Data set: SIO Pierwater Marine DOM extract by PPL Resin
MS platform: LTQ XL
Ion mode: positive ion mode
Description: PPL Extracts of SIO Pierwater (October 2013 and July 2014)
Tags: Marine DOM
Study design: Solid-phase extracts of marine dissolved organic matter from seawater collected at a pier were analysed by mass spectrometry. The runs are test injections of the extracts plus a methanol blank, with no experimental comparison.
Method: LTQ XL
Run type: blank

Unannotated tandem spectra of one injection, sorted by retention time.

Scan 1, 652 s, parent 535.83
281.148 / 32; 323.263 / 6; 335.201 / 4; 407.343 / 8; 408.303 / 9
447.282 / 8; 450.665 / 5; 459.262 / 14; 461.385 / 19; 473.359 / 9
475.274 / 18; 476.290 / 6; 477.391 / 7; 491.289 / 27; 492.321 / 6
499.273 / 10; 503.185 / 100; 504.366 / 31; 505.297 / 6; 517.370 / 41
518.465 / 25; 519.142 / 39

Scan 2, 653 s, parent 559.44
345.322 / 10; 347.208 / 11; 431.430 / 14; 439.433 / 18; 455.043 / 13
470.480 / 13; 479.365 / 11; 483.286 / 28; 485.401 / 13; 497.256 / 24
499.266 / 44; 501.523 / 14; 510.098 / 10; 515.244 / 70; 516.376 / 18
520.737 / 11; 523.300 / 25; 527.412 / 100; 528.327 / 26; 541.299 / 89
542.280 / 29; 550.394 / 13

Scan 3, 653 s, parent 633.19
419.445 / 11; 421.368 / 10; 463.450 / 8; 485.306 / 10; 505.200 / 11
555.306 / 8; 557.030 / 19; 559.412 / 14; 570.444 / 10; 571.508 / 15
573.291 / 13; 574.523 / 20; 587.439 / 8; 588.514 / 19; 589.384 / 35
596.979 / 16; 600.377 / 30; 601.479 / 100; 604.532 / 9; 614.570 / 47
615.469 / 49; 616.342 / 15

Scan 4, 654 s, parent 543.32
331.234 / 16; 415.198 / 23; 431.393 / 9; 443.146 / 14; 455.323 / 10
467.136 / 50; 469.060 / 9; 480.895 / 9; 481.515 / 14; 483.365 / 22
485.181 / 14; 498.757 / 24; 499.441 / 54; 507.277 / 26; 508.212 / 15
510.320 / 14; 511.363 / 82; 512.453 / 11; 513.410 / 10; 518.057 / 14
525.218 / 100; 526.486 / 16

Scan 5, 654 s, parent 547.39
335.282 / 7; 419.490 / 23; 441.334 / 4; 447.172 / 4; 459.271 / 9
471.036 / 18; 473.260 / 5; 485.377 / 10; 487.239 / 14; 488.389 / 5
489.106 / 43; 497.147 / 7; 501.278 / 4; 503.129 / 100; 504.395 / 4
508.788 / 4; 511.482 / 9; 515.311 / 72; 516.405 / 16; 529.356 / 43
530.543 / 14; 538.104 / 6

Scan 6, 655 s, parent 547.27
333.225 / 5; 335.271 / 6; 419.276 / 19; 427.355 / 5; 459.238 / 6
471.426 / 15; 473.226 / 12; 485.117 / 19; 487.211 / 21; 488.980 / 56
497.495 / 5; 501.244 / 5; 502.365 / 10; 503.054 / 100; 505.011 / 5
511.302 / 8; 514.552 / 17; 515.342 / 91; 529.339 / 58; 530.910 / 11
537.146 / 5; 538.263 / 7

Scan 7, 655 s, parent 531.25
319.278 / 9; 329.290 / 10; 357.290 / 8; 403.303 / 30; 428.791 / 15
449.470 / 12; 451.374 / 10; 455.396 / 14; 457.316 / 12; 468.729 / 11
471.451 / 22; 472.450 / 10; 473.108 / 42; 486.731 / 76; 487.439 / 44
493.047 / 11; 495.307 / 32; 498.319 / 18; 499.262 / 100; 512.500 / 18
513.320 / 72; 514.215 / 14

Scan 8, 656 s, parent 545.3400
331.168 / 7; 333.260 / 7; 417.332 / 18; 469.130 / 19; 471.380 / 12
473.553 / 6; 481.247 / 6; 483.183 / 14; 485.423 / 14; 486.819 / 52
495.464 / 11; 499.503 / 7; 500.419 / 6; 501.181 / 100; 509.261 / 20
513.329 / 71; 514.397 / 10; 516.478 / 9; 517.461 / 8; 527.350 / 73
528.435 / 11; 530.426 / 6

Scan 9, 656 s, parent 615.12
401.083 / 22; 403.299 / 16; 443.470 / 12; 469.254 / 12; 487.214 / 41
525.400 / 13; 527.165 / 18; 540.309 / 21; 543.276 / 12; 553.552 / 27
555.337 / 18; 570.584 / 57; 571.401 / 38; 579.589 / 19; 582.561 / 64
583.397 / 100; 584.322 / 16; 596.414 / 30; 597.438 / 70; 598.756 / 15
602.284 / 12; 603.856 / 17

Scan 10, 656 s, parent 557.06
425.335 / 12; 429.272 / 30; 441.360 / 13; 477.100 / 19; 480.762 / 20
481.368 / 16; 483.364 / 17; 494.292 / 12; 495.313 / 24; 497.418 / 18
498.848 / 21; 511.422 / 13; 512.234 / 21; 513.288 / 56; 519.097 / 25
520.548 / 33; 521.351 / 30; 524.316 / 57; 525.367 / 100; 538.348 / 41
539.445 / 85; 540.643 / 35

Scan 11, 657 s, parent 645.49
431.236 / 10; 433.296 / 14; 455.293 / 10; 517.311 / 15; 555.260 / 13
557.019 / 14; 559.481 / 10; 565.414 / 10; 569.255 / 22; 571.262 / 15
572.549 / 13; 583.288 / 10; 586.614 / 25; 587.350 / 20; 600.945 / 97
607.333 / 20; 609.250 / 23; 613.436 / 100; 614.345 / 24; 627.560 / 39
628.654 / 22; 636.366 / 11

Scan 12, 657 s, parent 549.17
334.948 / 8; 337.184 / 10; 375.272 / 8; 421.220 / 14; 461.354 / 7
473.231 / 11; 475.277 / 16; 485.253 / 10; 487.289 / 13; 489.388 / 26
490.453 / 12; 491.101 / 47; 504.249 / 9; 504.970 / 100; 513.389 / 12
516.282 / 29; 517.286 / 91; 518.304 / 7; 521.351 / 7; 530.345 / 21
531.386 / 65; 532.613 / 8

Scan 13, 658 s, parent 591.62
377.249 / 21; 379.310 / 16; 399.108 / 11; 413.347 / 23; 463.253 / 26
475.255 / 17; 485.392 / 11; 503.136 / 23; 515.434 / 17; 517.165 / 23
518.842 / 10; 529.193 / 12; 531.336 / 19; 532.503 / 12; 533.394 / 12
547.284 / 46; 548.522 / 22; 555.151 / 35; 559.381 / 100; 560.315 / 43
573.332 / 66; 574.313 / 40

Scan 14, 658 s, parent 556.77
387.282 / 11; 428.434 / 15; 429.310 / 36; 468.317 / 12; 476.378 / 12
480.250 / 16; 481.319 / 20; 492.079 / 12; 494.448 / 12; 495.386 / 15
512.245 / 38; 513.154 / 47; 519.133 / 16; 520.709 / 25; 521.473 / 21
523.503 / 17; 524.415 / 99; 525.399 / 100; 538.515 / 54; 539.460 / 72
540.507 / 15; 547.194 / 14

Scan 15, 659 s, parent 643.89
413.462 / 19; 429.206 / 11; 430.410 / 11; 515.358 / 47; 516.433 / 11
556.319 / 12; 558.823 / 16; 567.315 / 37; 569.394 / 19; 580.072 / 28
581.314 / 13; 583.369 / 13; 599.305 / 52; 600.483 / 11; 607.354 / 29
611.348 / 100; 612.320 / 56; 613.410 / 12; 620.853 / 29; 625.488 / 44
626.322 / 35; 628.055 / 12

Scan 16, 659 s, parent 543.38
301.197 / 8; 381.223 / 7; 415.431 / 8; 423.063 / 11; 458.336 / 8
467.121 / 40; 469.257 / 22; 481.276 / 15; 482.439 / 10; 483.559 / 14
484.689 / 12; 485.293 / 17; 499.357 / 47; 505.260 / 14; 507.348 / 27
511.307 / 100; 512.304 / 17; 513.393 / 8; 514.329 / 9; 525.316 / 55
526.324 / 11; 534.358 / 11

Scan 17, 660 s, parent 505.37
235.056 / 14; 291.146 / 9; 359.251 / 7; 377.390 / 17; 403.294 / 13
417.200 / 9; 428.474 / 6; 429.127 / 14; 431.304 / 9; 443.244 / 18
445.223 / 28; 446.957 / 18; 455.229 / 7; 461.389 / 46; 462.310 / 7
469.367 / 14; 473.219 / 100; 474.172 / 20; 477.489 / 6; 487.280 / 60
488.324 / 23; 495.254 / 6

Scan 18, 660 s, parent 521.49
361.224 / 8; 393.271 / 15; 407.305 / 7; 417.198 / 9; 419.307 / 9
433.343 / 8; 434.263 / 7; 445.261 / 13; 447.357 / 13; 457.276 / 13
459.255 / 12; 461.331 / 17; 462.465 / 8; 463.417 / 7; 471.374 / 8
477.385 / 43; 478.430 / 14; 485.344 / 10; 489.292 / 100; 490.363 / 45
503.300 / 69; 504.425 / 25

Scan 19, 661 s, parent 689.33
414.151 / 12; 473.269 / 15; 509.327 / 22; 525.275 / 12; 560.165 / 17
561.384 / 44; 586.944 / 14; 599.202 / 15; 613.186 / 21; 615.355 / 40
627.612 / 15; 628.444 / 12; 629.414 / 31; 639.262 / 22; 644.668 / 23
645.491 / 59; 651.413 / 24; 653.284 / 23; 656.687 / 30; 657.449 / 74
658.354 / 32; 671.377 / 100

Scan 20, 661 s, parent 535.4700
323.215 / 7; 347.233 / 6; 361.330 / 6; 407.351 / 27; 408.252 / 7
417.370 / 7; 437.418 / 7; 447.418 / 10; 459.259 / 25; 461.287 / 20
462.375 / 10; 473.352 / 25; 475.354 / 24; 476.265 / 9; 477.389 / 11
491.245 / 53; 492.488 / 8; 499.385 / 14; 503.339 / 100; 504.355 / 33
517.425 / 63; 518.355 / 27

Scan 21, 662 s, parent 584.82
371.276 / 24; 373.245 / 12; 414.296 / 10; 449.238 / 11; 457.157 / 13
481.475 / 13; 509.394 / 21; 511.313 / 18; 523.475 / 13; 525.343 / 21
540.392 / 30; 541.396 / 42; 546.588 / 11; 548.415 / 16; 549.490 / 19
552.377 / 60; 553.414 / 100; 555.416 / 10; 566.396 / 36; 567.405 / 63
568.836 / 18; 576.087 / 15

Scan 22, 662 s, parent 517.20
337.273 / 8; 359.180 / 13; 389.360 / 23; 436.494 / 8; 437.255 / 11
441.219 / 20; 443.355 / 13; 454.207 / 10; 455.225 / 8; 456.415 / 14
457.419 / 23; 473.411 / 54; 479.158 / 12; 481.352 / 18; 484.563 / 37
485.320 / 100; 486.280 / 11; 487.459 / 16; 498.318 / 14; 499.302 / 93
500.305 / 8; 507.501 / 8

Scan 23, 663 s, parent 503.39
281.170 / 14; 291.085 / 12; 375.288 / 23; 376.379 / 6; 389.268 / 14
415.370 / 11; 427.124 / 18; 429.314 / 15; 441.276 / 10; 443.346 / 11
445.376 / 11; 452.872 / 7; 458.673 / 9; 459.376 / 29; 460.404 / 19
465.357 / 7; 467.251 / 15; 471.270 / 100; 472.301 / 14; 473.257 / 12
485.282 / 79; 486.444 / 25

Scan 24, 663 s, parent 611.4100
355.277 / 33; 356.194 / 34; 397.324 / 14; 399.211 / 9; 468.356 / 9
483.269 / 21; 525.313 / 11; 534.612 / 9; 535.234 / 24; 537.353 / 19
551.438 / 20; 553.325 / 23; 561.671 / 10; 567.025 / 40; 572.985 / 20
575.426 / 31; 579.312 / 100; 580.448 / 9; 581.497 / 13; 582.710 / 13
593.394 / 74; 594.503 / 22

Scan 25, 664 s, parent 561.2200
349.271 / 10; 401.288 / 11; 433.255 / 33; 445.345 / 8; 459.706 / 9
485.080 / 32; 487.346 / 9; 498.898 / 14; 499.518 / 19; 501.127 / 23
502.279 / 9; 503.614 / 8; 515.493 / 12; 516.888 / 20; 517.547 / 22
525.291 / 22; 528.653 / 25; 529.311 / 100; 531.614 / 9; 543.408 / 60
544.614 / 12; 552.470 / 8

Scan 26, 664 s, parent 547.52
335.140 / 9; 362.247 / 5; 401.388 / 5; 419.321 / 8; 431.356 / 5
459.420 / 12; 471.197 / 18; 473.283 / 17; 485.479 / 13; 486.705 / 7
487.411 / 12; 488.952 / 61; 502.415 / 8; 503.135 / 100; 504.379 / 15
511.385 / 10; 512.325 / 5; 515.267 / 72; 516.460 / 29; 525.194 / 6
529.346 / 36; 530.363 / 16

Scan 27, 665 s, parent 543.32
317.349 / 10; 415.350 / 25; 437.182 / 11; 441.356 / 10; 455.330 / 9
467.103 / 43; 469.791 / 14; 470.534 / 9; 481.151 / 16; 483.383 / 26
485.428 / 13; 493.241 / 11; 499.498 / 28; 505.010 / 21; 506.992 / 17
510.749 / 13; 511.369 / 100; 512.188 / 17; 513.316 / 14; 525.312 / 83
526.421 / 22; 534.294 / 11

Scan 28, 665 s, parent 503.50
281.107 / 12; 291.055 / 8; 357.264 / 11; 375.262 / 25; 397.350 / 8
415.144 / 9; 427.112 / 23; 429.392 / 11; 431.446 / 12; 441.278 / 14
443.398 / 11; 444.329 / 13; 458.394 / 9; 459.364 / 56; 460.364 / 9
467.340 / 20; 471.356 / 100; 472.411 / 27; 473.434 / 11; 485.244 / 53
486.254 / 27; 487.110 / 16

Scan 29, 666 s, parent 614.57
486.522 / 23; 487.429 / 33; 514.190 / 16; 517.718 / 14; 525.797 / 18
537.834 / 37; 552.257 / 30; 553.314 / 15; 555.723 / 44; 569.281 / 20
570.144 / 42; 571.377 / 45; 579.447 / 35; 581.358 / 13; 582.326 / 67
583.498 / 100; 584.665 / 12; 585.945 / 23; 596.439 / 66; 597.388 / 69
598.268 / 13; 603.760 / 16

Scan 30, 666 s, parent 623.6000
410.830 / 15; 413.234 / 14; 495.437 / 25; 507.434 / 9; 521.351 / 8
529.001 / 13; 535.194 / 10; 538.820 / 10; 546.664 / 14; 547.288 / 29
549.285 / 8; 551.319 / 9; 559.473 / 14; 561.367 / 27; 563.265 / 17
579.139 / 49; 587.188 / 21; 588.373 / 12; 591.342 / 100; 592.326 / 24
605.319 / 49; 606.364 / 45
